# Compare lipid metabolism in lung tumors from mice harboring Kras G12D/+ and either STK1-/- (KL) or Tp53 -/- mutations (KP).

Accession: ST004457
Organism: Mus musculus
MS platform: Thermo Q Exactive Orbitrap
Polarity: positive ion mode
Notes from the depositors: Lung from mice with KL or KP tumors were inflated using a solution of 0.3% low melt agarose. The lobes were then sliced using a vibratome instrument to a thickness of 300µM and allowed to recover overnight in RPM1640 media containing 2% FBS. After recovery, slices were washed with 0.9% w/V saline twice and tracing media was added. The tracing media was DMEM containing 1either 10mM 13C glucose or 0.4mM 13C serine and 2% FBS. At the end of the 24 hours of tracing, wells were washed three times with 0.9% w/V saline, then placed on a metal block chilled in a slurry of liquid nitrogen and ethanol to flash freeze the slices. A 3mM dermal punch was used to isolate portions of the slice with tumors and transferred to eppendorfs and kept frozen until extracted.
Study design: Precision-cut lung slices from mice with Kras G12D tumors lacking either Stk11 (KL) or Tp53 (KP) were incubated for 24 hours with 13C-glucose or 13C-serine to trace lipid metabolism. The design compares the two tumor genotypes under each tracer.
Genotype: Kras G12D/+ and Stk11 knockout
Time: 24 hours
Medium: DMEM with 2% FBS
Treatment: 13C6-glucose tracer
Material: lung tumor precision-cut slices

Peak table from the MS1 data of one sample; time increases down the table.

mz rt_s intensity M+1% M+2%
679.658 924 1.1e6 - -
966.755 925 9.3e6 - -
605.549 925 7.1e6 39 -
646.650 925 2.6e6 - -
699.678 925 2.4e6 47 -
668.620 925 1.7e6 - -
675.612 925 1.1e6 - -
664.660 926 2.9e6 46 -
967.758 927 5.8e6 - -
676.624 928 1.4e7 48 13
681.579 928 1.7e6 43 -
691.629 928 1.4e6 - -
675.737 928 6.2e6 - -
679.751 928 5.3e6 - -
675.646 928 3.5e6 52 -
680.663 928 2.0e6 42 -
573.488 929 1.5e6 40 -
684.767 930 1.2e7 45 77
680.754 930 1.2e7 54 109
676.741 930 9.1e6 47 94
688.781 930 5.1e6 30 40
756.614 930 2.4e6 63 68
1326.296 930 1.1e6 97 77
674.642 930 7.3e6 - -
761.631 930 3.6e6 70 93
1425.981 930 1.9e6 91 45
678.655 930 1.9e6 - -
712.588 930 1.5e6 58 90
1304.314 930 1.3e6 103 82
759.624 931 2.6e6 - -
760.627 931 2.6e6 - -
898.727 931 1.9e6 61 -
765.644 931 1.7e6 34 25
896.753 931 1.7e6 - -
633.582 931 1.2e6 54 -
1310.336 931 1.1e6 - -
845.749 932 2.2e6 - -
1443.007 932 2.2e6 75 62
946.727 932 1.7e6 45 -
828.745 933 3.0e6 - -
660.665 933 1.1e6 44 -
878.760 933 1.4e6 - -
897.695 934 5.3e6 60 -
846.752 934 1.5e6 - -
626.608 934 3.4e6 - -
913.668 934 1.5e6 - -
684.605 935 2.8e6 - -
694.638 935 2.5e6 - -
684.697 935 1.8e6 41 62
781.711 935 1.5e6 - -
977.757 935 2.8e6 65 -
609.582 935 2.5e6 46 -
829.747 935 1.5e6 - -
701.662 935 1.4e6 50 63
678.676 936 1.2e7 42 26
823.679 936 2.8e6 - -
591.571 936 2.4e6 44 -
699.654 936 1.4e6 - -
627.612 936 1.4e6 39 -
687.615 936 9.0e6 52 87
682.598 936 6.4e6 41 -
682.689 936 1.5e6 53 -
700.658 936 1.3e6 - -
761.590 936 1.2e6 - -
693.637 937 8.4e6 - -
685.608 937 6.1e6 64 -
695.639 937 1.3e6 - -
911.789 937 5.8e6 38 -
1054.297 937 3.4e6 94 81
934.852 937 1.2e6 - -
780.708 938 3.0e6 - -
697.589 938 1.7e6 - -
578.523 938 1.1e6 - -
910.786 939 8.2e6 - -
728.634 939 2.4e6 66 -
953.757 939 2.2e6 - -
913.801 939 1.1e6 - -
893.701 940 6.5e6 62 -
902.783 940 2.5e6 - -
1733.465 940 1.4e6 65 33
622.650 940 2.8e6 - -
623.653 942 1.4e6 38 -
920.761 942 3.7e6 - -
737.630 942 2.7e6 54 65
736.627 942 2.2e6 - -
954.761 942 1.9e6 - -
768.650 942 1.1e6 61 -
1016.771 943 1.0e7 74 28
952.833 943 6.3e6 72 -
742.650 943 5.6e6 55 -
929.749 943 3.5e6 - -
735.624 943 2.1e6 - -
933.788 943 1.7e6 - -
895.707 943 1.4e6 - -
901.803 943 1.3e6 - -
996.802 944 1.1e7 73 -
933.849 944 2.5e6 - -
914.793 944 2.2e6 64 -
732.614 944 3.0e6 58 90
697.645 944 1.8e6 45 -
1021.727 944 1.2e6 67 -
903.786 945 1.7e6 - -
932.846 945 5.1e6 - -
821.733 945 2.3e6 - -
599.504 946 3.5e6 - -
601.520 946 2.0e6 - -
824.682 946 1.7e6 - -
602.624 946 1.3e6 - -
815.675 946 1.2e6 33 -
1469.024 948 2.5e6 98 50
1473.978 948 1.4e6 - -
928.745 948 9.6e6 - -
943.717 948 3.1e6 72 -
1451.997 948 2.1e6 95 -
814.672 948 2.1e6 - -
847.679 948 2.1e6 - -
865.760 948 1.3e6 57 -
716.641 949 1.9e6 - -
931.773 949 1.6e6 - -
711.624 950 4.5e6 - -
717.644 950 2.5e6 41 30
708.614 950 6.7e6 51 40
713.631 950 5.8e6 49 90
817.711 950 1.4e6 - -
712.627 951 3.4e6 - -
714.604 951 2.8e6 48 55
851.745 951 1.7e6 48 -
939.776 952 1.5e6 - -
652.624 953 1.6e6 - -
977.837 954 4.0e6 - -
960.803 955 1.4e6 - -
890.835 955 1.2e6 - -
824.656 955 9.9e6 59 20
765.654 955 1.1e6 - -
963.776 956 1.2e6 59 -
907.774 956 1.8e6 58 -
886.821 957 3.6e6 68 -
744.650 957 1.5e6 - -
948.714 958 1.9e6 - -
984.876 958 1.5e6 - -
768.708 958 1.5e6 - -
856.765 958 1.5e6 29 -
836.808 959 5.4e6 64 24
720.650 959 3.1e6 49 20
563.540 959 2.1e6 - -
680.634 959 1.3e6 60 -
886.786 960 1.1e7 66 23
854.759 960 6.8e6 75 -
976.833 960 5.5e6 - -
980.865 960 4.0e6 - -
947.710 960 3.4e6 - -
889.832 960 2.5e6 - -
863.744 960 1.4e6 - -
888.829 960 1.2e6 - -
896.756 961 2.5e6 51 -
839.818 961 1.4e6 - -
890.793 962 2.9e6 - -
871.706 962 1.6e6 - -
837.730 962 1.4e6 56 -
576.507 962 4.3e6 - -
1685.467 963 3.8e6 - -
975.821 963 7.5e6 - -
793.613 963 1.4e6 - -
575.504 964 1.1e7 - -
666.676 964 5.1e6 - -
728.634 964 2.1e6 71 -
734.630 964 1.5e6 50 27
737.640 964 1.2e6 - -
878.781 964 4.1e6 57 -
668.683 964 1.4e6 - -
1680.512 965 4.0e6 61 30
1684.464 965 3.4e6 - -
891.796 965 1.6e6 - -
1687.473 965 1.2e6 34 -
749.548 966 1.5e6 56 -
857.740 966 1.1e6 - -
667.679 966 2.5e6 - -
869.700 967 8.0e6 59 -
910.853 967 2.4e6 - -
699.596 967 2.0e6 45 -
727.566 967 1.4e7 49 14
852.782 967 6.4e6 - -
551.504 967 6.1e6 38 9
873.694 967 4.9e6 64 19
1679.508 967 3.9e6 - -
871.748 967 3.5e6 - -
1686.470 967 2.5e6 - -
1002.849 967 1.7e6 - -
983.874 968 2.7e6 - -
862.786 968 1.4e6 - -
889.669 969 1.4e6 62 -
930.759 970 2.1e6 - -
1003.852 970 1.1e6 - -
831.727 970 2.0e6 - -
934.822 970 1.3e6 75 -
839.745 971 1.4e6 62 -
958.823 971 3.5e6 79 -
928.776 972 1.3e7 69 21
908.846 972 1.3e7 51 -
830.724 972 3.2e6 - -
891.776 972 1.7e6 58 -
911.857 972 1.3e6 - -
933.731 972 1.2e6 59 46
810.755 972 2.2e6 61 -
1042.787 972 1.2e6 - -
906.840 973 7.3e6 - -
999.733 974 1.2e6 33 -
1043.790 974 1.1e6 48 -
682.689 975 1.7e6 56 -
664.679 975 1.4e6 49 -
925.716 975 1.4e6 - -
700.658 975 2.0e6 52 21
571.528 975 1.9e6 20 -
684.696 975 1.9e6 42 66
668.693 976 1.2e6 46 35
997.726 976 4.6e6 70 -
915.777 976 2.6e6 63 -
1013.699 976 1.2e6 76 -
638.672 977 7.3e6 - -
923.710 977 6.0e6 64 -
570.525 977 4.8e6 - -
622.650 977 3.1e6 39 24
912.829 977 2.9e6 - -
911.792 977 2.7e6 - -
642.686 977 2.6e6 46 -
939.685 977 1.6e6 - -
666.686 977 1.2e6 - -
553.498 978 2.3e6 52 -
640.679 978 3.3e6 45 -
936.802 978 3.1e6 58 -
863.747 978 1.2e6 56 -
639.676 979 2.3e6 - -
914.836 979 1.8e6 50 -
644.692 979 1.5e6 26 22
913.763 981 1.4e6 66 -
947.710 981 5.7e6 63 29
909.810 982 7.9e6 - -
849.695 982 6.3e6 57 22
969.733 982 1.7e6 - -
963.684 982 1.4e6 55 31
865.669 982 1.3e6 71 -
910.822 982 1.2e7 64 -
999.821 982 5.8e6 38 -
913.833 982 3.3e6 - -
881.742 982 2.2e6 - -
941.812 983 1.5e6 - -
589.517 983 1.3e6 - -
841.763 984 1.4e6 - -
806.724 985 8.3e6 51 18
908.807 985 1.4e7 - -
858.791 985 8.2e6 64 20
998.818 985 7.2e6 - -
874.729 985 2.5e6 54 33
970.735 985 1.1e6 45 -
928.797 986 2.4e6 - -
1454.012 986 1.2e6 86 39
1471.039 986 1.2e6 98 47
865.761 987 1.5e6 55 -
1152.858 989 1.4e6 72 -
919.717 990 6.4e6 68 22
684.614 990 4.1e6 42 51
689.631 990 3.4e6 67 81
687.624 990 3.0e6 - -
688.627 990 2.7e6 - -
940.809 990 2.1e6 - -
693.644 990 1.6e6 63 50
1785.499 990 1.1e6 - -
977.757 991 5.8e6 75 31
1129.317 991 4.3e6 92 62
773.663 991 2.9e6 45 -
746.681 991 2.2e6 - -
865.805 991 1.2e6 38 -
1128.316 991 3.7e6 - -
771.717 991 2.1e6 - -
523.472 991 1.5e6 53 -
929.800 992 1.6e6 - -
993.732 994 1.3e6 - -
529.498 995 8.3e6 38 9
546.525 995 7.8e6 37 9
864.802 995 2.2e6 - -
989.699 995 1.5e6 - -
973.726 996 6.0e6 76 27
747.685 996 1.3e6 - -
990.702 997 1.4e6 32 -
967.821 997 1.3e6 - -
844.683 997 8.1e6 55 20
809.491 997 6.7e6 47 -
984.898 997 2.3e6 - -
864.695 998 3.7e6 32 -
958.862 998 2.8e6 51 -
611.598 998 2.1e6 41 -
880.718 998 1.2e7 67 23
593.587 998 2.5e6 38 16
628.624 998 2.3e6 46 -
696.650 999 1.7e6 - -
863.692 1000 4.9e6 - -
787.655 1000 2.0e6 55 -
774.733 1000 1.8e6 50 -
661.613 1000 1.4e6 - -
885.673 1000 1.3e6 - -
699.661 1000 1.3e6 46 -
784.645 1001 1.2e6 56 41
680.692 1003 6.8e6 49 37
954.791 1003 5.7e6 75 28
912.801 1003 3.3e6 67 -
710.630 1003 3.1e6 48 38
713.640 1003 2.4e6 63 97
985.901 1003 2.1e6 38 -
684.705 1003 1.9e6 55 -
978.848 1003 1.4e6 - -
954.849 1004 9.3e6 66 -
957.858 1004 4.3e6 - -
1019.789 1004 3.5e6 - -
931.760 1004 2.7e6 47 -
717.653 1004 2.6e6 - -
686.712 1004 2.1e6 50 -
1002.848 1004 1.6e6 - -
899.712 1005 5.8e6 - -
1018.786 1005 4.9e6 - -
688.718 1005 1.8e6 49 53
867.776 1005 1.8e6 - -
956.856 1008 3.0e6 - -
915.684 1008 1.6e6 - -
1020.793 1008 1.4e6 - -
648.577 1008 1.3e6 - -
505.498 1008 1.5e6 35 -
654.640 1009 1.1e6 - -
830.760 1009 3.7e6 59 17
647.574 1009 2.6e6 - -
522.525 1009 1.9e6 - -
945.732 1009 1.3e6 - -
923.710 1010 7.4e6 65 21
881.747 1010 5.9e6 - -
901.718 1010 1.4e6 - -
572.540 1010 1.3e6 - -
725.694 1010 1.2e6 - -
856.740 1012 3.5e6 56 -
939.684 1012 1.7e6 58 25
835.795 1012 1.5e6 - -
1736.495 1013 1.9e6 - -
905.800 1013 1.9e6 32 -
857.762 1013 1.7e6 59 -
763.656 1013 1.4e6 - -
916.808 1013 2.5e6 - -
576.507 1013 1.5e6 - -
897.721 1013 1.3e6 - -
601.519 1014 4.1e6 - -
1731.540 1014 1.9e6 - -
578.523 1014 1.8e6 - -
895.717 1015 7.0e6 - -
878.798 1015 5.9e6 20 -
834.792 1015 2.4e6 - -
642.618 1015 1.5e6 - -
904.797 1015 3.5e6 - -
1737.498 1015 2.7e6 53 30
891.776 1016 1.3e6 - -
722.666 1017 2.2e6 54 -
1732.543 1017 2.5e6 74 -
602.523 1017 1.7e6 - -
917.813 1017 1.4e6 - -
906.755 1018 6.0e6 46 21
577.519 1018 4.5e6 - -
575.504 1018 4.2e6 - -
760.645 1018 1.7e6 - -
554.514 1018 1.9e6 47 -
896.719 1019 3.9e6 - -
837.774 1020 1.0e7 31 -
747.683 1020 1.2e6 - -
886.786 1022 4.9e6 68 -
797.733 1023 4.6e6 - -
689.606 1023 2.2e6 28 -
723.606 1023 1.3e6 - -
909.732 1023 1.8e6 - -
745.676 1023 1.5e6 - -
736.646 1024 2.4e6 - -
743.669 1024 1.2e6 62 -
742.635 1024 1.1e6 58 76
995.790 1024 7.1e6 - -
688.603 1024 3.8e6 - -
739.655 1024 3.3e6 46 42
549.488 1024 2.2e6 - -
647.504 1024 1.4e6 - -
818.724 1025 7.5e6 57 15
874.701 1025 1.0e7 - -
898.750 1027 1.7e6 - -
1025.837 1027 1.7e6 - -
889.669 1028 4.2e6 62 -
910.762 1028 1.4e6 51 -
893.790 1028 1.1e6 - -
899.753 1029 1.2e6 - -
1007.875 1030 2.9e6 58 44
935.865 1030 4.2e6 45 27
1024.834 1030 2.6e6 - -
746.666 1030 1.2e6 64 -
933.859 1031 1.2e7 - -
949.726 1031 1.1e7 70 27
875.710 1031 3.9e6 58 21
965.700 1031 2.6e6 - -
748.528 1031 1.9e6 54 -
899.710 1031 9.9e6 55 21
